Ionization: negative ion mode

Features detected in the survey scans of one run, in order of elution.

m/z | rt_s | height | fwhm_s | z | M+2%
807.500 | 912 | 7.4e1 | 6 | 1 | -
290.790 | 912 | 2.4e1 | 4 | - | -
761.497 | 913 | 6.6e1 | 5 | - | -
274.796 | 913 | 3.9e1 | 12 | - | -
762.480 | 913 | 3.7e1 | 6 | - | -
376.721 | 913 | 1.9e1 | 9 | - | -
697.498 | 913 | 3.4e1 | 10 | - | -
712.521 | 914 | 2.4e1 | 10 | - | -
190.865 | 914 | 1.6e1 | 2 | - | -
102.938 | 915 | 2.6e1 | 10 | - | -
189.862 | 915 | 1.7e1 | 10 | - | -
141.928 | 915 | 1.5e1 | 7 | - | -
214.862 | 915 | 1.2e1 | 5 | - | -
376.711 | 915 | 1.5e1 | 3 | - | -
852.498 | 915 | 1.5e1 | 7 | - | -
702.515 | 915 | 1.2e1 | 4 | - | -
1105.860 | 916 | 4.1e1 | 7 | - | -
1106.884 | 916 | 3.8e1 | 7 | 1 | -
925.258 | 916 | 1.9e1 | 5 | - | -
325.189 | 916 | 5.1e1 | 36 | - | -
711.516 | 916 | 4.1e1 | 4 | - | -
283.792 | 916 | 2.4e1 | 10 | - | -
172.868 | 916 | 1.1e1 | 3 | - | -
136.898 | 917 | 1.9e1 | 6 | - | -
299.785 | 917 | 1.8e1 | 5 | - | -
145.927 | 917 | 1.7e1 | 3 | - | -
114.937 | 917 | 5.5e1 | 19 | - | -
169.879 | 917 | 1.6e1 | 6 | - | -
160.924 | 917 | 1.4e1 | 5 | - | -
284.784 | 917 | 1.4e1 | 3 | - | -
1120.870 | 918 | 2.7e1 | 5 | - | -
197.861 | 918 | 2.6e1 | 9 | - | -
183.859 | 918 | 1.5e1 | 3 | - | -
925.228 | 918 | 2.2e1 | 5 | - | -
125.932 | 919 | 5.3e1 | 82 | - | -
214.865 | 919 | 1.7e1 | 6 | - | -
949.561 | 919 | 4.3e1 | 8 | - | -
217.857 | 919 | 1.4e1 | 6 | - | -
272.797 | 920 | 3.4e1 | 7 | - | -
299.778 | 920 | 2.3e1 | 9 | - | -
1067.494 | 920 | 2.2e1 | 5 | - | -
118.932 | 920 | 3.6e1 | 28 | - | -
698.493 | 920 | 2.1e1 | 6 | - | -
136.898 | 920 | 1.6e1 | 6 | - | -
792.517 | 920 | 1.1e1 | 3 | - | -
815.420 | 921 | 2.2e1 | 6 | - | -
297.797 | 921 | 1.0e1 | 4 | - | -
485.293 | 921 | 3.6e1 | 7 | - | -
823.506 | 921 | 2.5e1 | 4 | - | -
223.032 | 921 | 1.5e1 | 3 | - | -
101.935 | 922 | 6.8e1 | 20 | - | -
712.506 | 922 | 2.2e1 | 6 | - | -
572.431 | 922 | 1.9e1 | 7 | - | -
316.787 | 922 | 1.6e1 | 7 | - | -
174.867 | 923 | 3.1e1 | 5 | - | -
184.867 | 923 | 2.4e1 | 4 | - | -
276.791 | 923 | 2.3e1 | 6 | - | -
1121.867 | 923 | 2.1e1 | 4 | - | -
1135.862 | 923 | 1.7e1 | 6 | - | -
437.354 | 924 | 2.2e1 | 4 | - | -
388.705 | 924 | 1.0e1 | 4 | - | -
102.940 | 924 | 2.7e1 | 7 | - | -
711.502 | 925 | 4.8e1 | 21 | - | -
925.241 | 925 | 2.8e1 | 7 | - | -
641.425 | 925 | 4.7e1 | 8 | - | -
1001.290 | 925 | 1.3e1 | 7 | - | -
761.489 | 926 | 5.1e1 | 6 | - | -
807.483 | 926 | 4.4e1 | 5 | - | -
273.798 | 926 | 1.1e1 | 6 | - | -
683.507 | 926 | 3.4e1 | 4 | - | -
293.183 | 927 | 3.3e1 | 16 | - | -
174.872 | 927 | 3.2e1 | 5 | - | -
197.864 | 927 | 2.3e1 | 5 | - | -
272.796 | 928 | 3.9e1 | 7 | - | -
981.590 | 928 | 2.4e1 | 5 | - | -
669.544 | 928 | 2.1e1 | 2 | - | -
185.870 | 928 | 1.4e1 | 7 | - | -
837.511 | 928 | 6.6e1 | 4 | - | -
805.629 | 928 | 2.5e1 | 8 | - | -
1121.847 | 928 | 2.3e1 | 5 | - | -
707.492 | 928 | 2.0e1 | 5 | - | -
290.792 | 929 | 2.4e1 | 4 | - | -
697.504 | 929 | 4.3e1 | 6 | - | -
201.859 | 929 | 3.5e1 | 4 | - | -
683.520 | 929 | 3.5e1 | 5 | - | -
160.922 | 929 | 1.6e1 | 9 | - | -
1119.841 | 930 | 3.4e1 | 9 | - | -
184.867 | 930 | 3.4e1 | 11 | - | -
713.527 | 930 | 2.5e1 | 10 | - | -
480.388 | 931 | 5.3e1 | 5 | - | -
1106.879 | 931 | 4.8e1 | 4 | - | -
276.794 | 931 | 3.6e1 | 3 | - | -
283.784 | 931 | 2.8e1 | 8 | - | -
849.514 | 931 | 3.4e1 | 8 | - | -
396.260 | 931 | 1.9e1 | 3 | - | -
376.718 | 931 | 1.9e1 | 4 | - | -
806.625 | 932 | 3.0e1 | 4 | - | -
1033.738 | 932 | 2.3e1 | 5 | - | -
483.341 | 932 | 1.6e1 | 5 | - | -
169.882 | 932 | 1.3e1 | 5 | - | -
